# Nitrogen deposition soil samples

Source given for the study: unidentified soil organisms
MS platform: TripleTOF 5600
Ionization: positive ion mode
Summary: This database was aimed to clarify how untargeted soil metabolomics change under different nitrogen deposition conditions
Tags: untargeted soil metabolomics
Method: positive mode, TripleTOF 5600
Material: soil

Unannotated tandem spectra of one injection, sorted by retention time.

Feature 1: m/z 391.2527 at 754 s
peak_mz | height
--- | ---
71.0880 | 25
75.0416 | 39
78.0431 | 40
91.0528 | 163
105.0689 | 234
106.0720 | 84
107.0488 | 224
108.0517 | 115
111.0419 | 54
119.0864 | 53
121.0283 | 116
121.0632 | 93
122.0647 | 43
129.0517 | 41
132.0528 | 42
133.0618 | 590
134.0659 | 390
135.0809 | 67
136.0816 | 42
145.0633 | 65
146.0640 | 91
147.0798 | 124
148.0820 | 154
149.0207 | 1000
155.0674 | 64
159.0811 | 30
160.0826 | 30
163.0699 | 154
164.0748 | 138
165.0910 | 31
173.0766 | 71
174.0813 | 36
181.0836 | 69
182.0856 | 61
332.1501 | 33
374.1863 | 198

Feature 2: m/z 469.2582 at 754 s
peak_mz | height
--- | ---
105.0718 | 28
469.2527 | 1000

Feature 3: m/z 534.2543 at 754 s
peak_mz | height
--- | ---
60.0832 | 376
102.1254 | 27
107.0471 | 55
127.0787 | 59
155.0731 | 33
173.0811 | 1000
217.1042 | 78
517.1986 | 120
517.2226 | 629
534.2620 | 244

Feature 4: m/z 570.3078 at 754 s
peak_mz | height
--- | ---
101.0592 | 306
107.0510 | 906
119.0498 | 125
133.0656 | 439
133.0887 | 88
145.0652 | 619
147.0802 | 369
159.0977 | 192
163.0760 | 751
173.0919 | 50
181.0874 | 896
219.1025 | 282
223.1238 | 85
227.1969 | 517
265.1252 | 186
269.1177 | 250
343.1510 | 317
361.1706 | 506
413.1745 | 77
570.3086 | 1000

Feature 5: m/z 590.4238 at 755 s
peak_mz | height
--- | ---
57.0767 | 46
85.1043 | 57
89.0595 | 106
111.0440 | 43
121.0641 | 67
124.0077 | 23
129.0559 | 93
133.0859 | 212
155.0696 | 25
173.0779 | 349
201.1175 | 232
247.2090 | 64
291.2239 | 278
334.2293 | 149
335.2630 | 75
352.2562 | 38
373.1832 | 551
573.2932 | 1000
573.3911 | 390

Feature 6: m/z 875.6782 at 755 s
peak_mz | height
--- | ---
195.0374 | 150
364.3572 | 47
381.3729 | 32
645.6329 | 891
663.6284 | 320
663.6614 | 107
681.6453 | 1000
858.7402 | 97
875.6896 | 184

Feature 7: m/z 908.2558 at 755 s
peak_mz | height
--- | ---
73.0479 | 13
147.0679 | 13
207.0302 | 19
221.0840 | 68
222.0800 | 12
223.0867 | 20
266.9994 | 8
281.0467 | 54
281.0685 | 9
282.0464 | 18
282.0570 | 19
283.0500 | 17
297.0965 | 13
341.0208 | 78
342.0207 | 49
343.0144 | 54
343.0264 | 11
355.0671 | 153
356.0683 | 63
357.0645 | 92
357.0863 | 12
400.9832 | 21
415.0471 | 11
417.0234 | 20
427.7463 | 11
429.0861 | 166
430.0709 | 17
430.0955 | 83
430.1158 | 16
431.0821 | 201
489.0475 | 9
491.0502 | 11
503.0840 | 9
645.6284 | 10
891.2269 | 43
908.2518 | 1000

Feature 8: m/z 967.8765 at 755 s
peak_mz | height
--- | ---
80.0504 | 38
343.0069 | 19
355.3015 | 14
384.3274 | 112
386.3417 | 205
401.3471 | 169
403.3601 | 115
429.0852 | 12
665.5765 | 29
665.6057 | 99
667.6085 | 1000
668.6152 | 12
683.6215 | 12
949.8654 | 173
949.9373 | 14
950.8864 | 14
967.8785 | 770

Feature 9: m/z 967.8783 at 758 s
peak_mz | height
--- | ---
384.3249 | 133
386.3407 | 182
401.3510 | 158
403.3660 | 140
665.6004 | 19
667.6090 | 1000
668.6121 | 17
949.8669 | 176
967.8741 | 833

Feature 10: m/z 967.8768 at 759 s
peak_mz | height
--- | ---
384.3267 | 90
386.3395 | 145
401.3524 | 146
403.3658 | 116
665.5835 | 23
667.6089 | 1000
668.6180 | 12
949.8669 | 203
967.8733 | 804

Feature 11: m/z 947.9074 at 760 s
peak_mz | height
--- | ---
100.1120 | 14
364.3543 | 18
366.3737 | 18
381.3804 | 54
383.3963 | 42
645.6255 | 32
647.6411 | 817
929.8986 | 118
947.9084 | 1000

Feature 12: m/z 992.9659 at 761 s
peak_mz | height
--- | ---
364.3569 | 13
366.3746 | 14
381.3844 | 25
383.4031 | 31
645.6307 | 31
647.6392 | 571
929.8885 | 32
929.9152 | 34
929.9520 | 16
947.9031 | 1000
948.0187 | 14
948.9067 | 16
992.9628 | 34
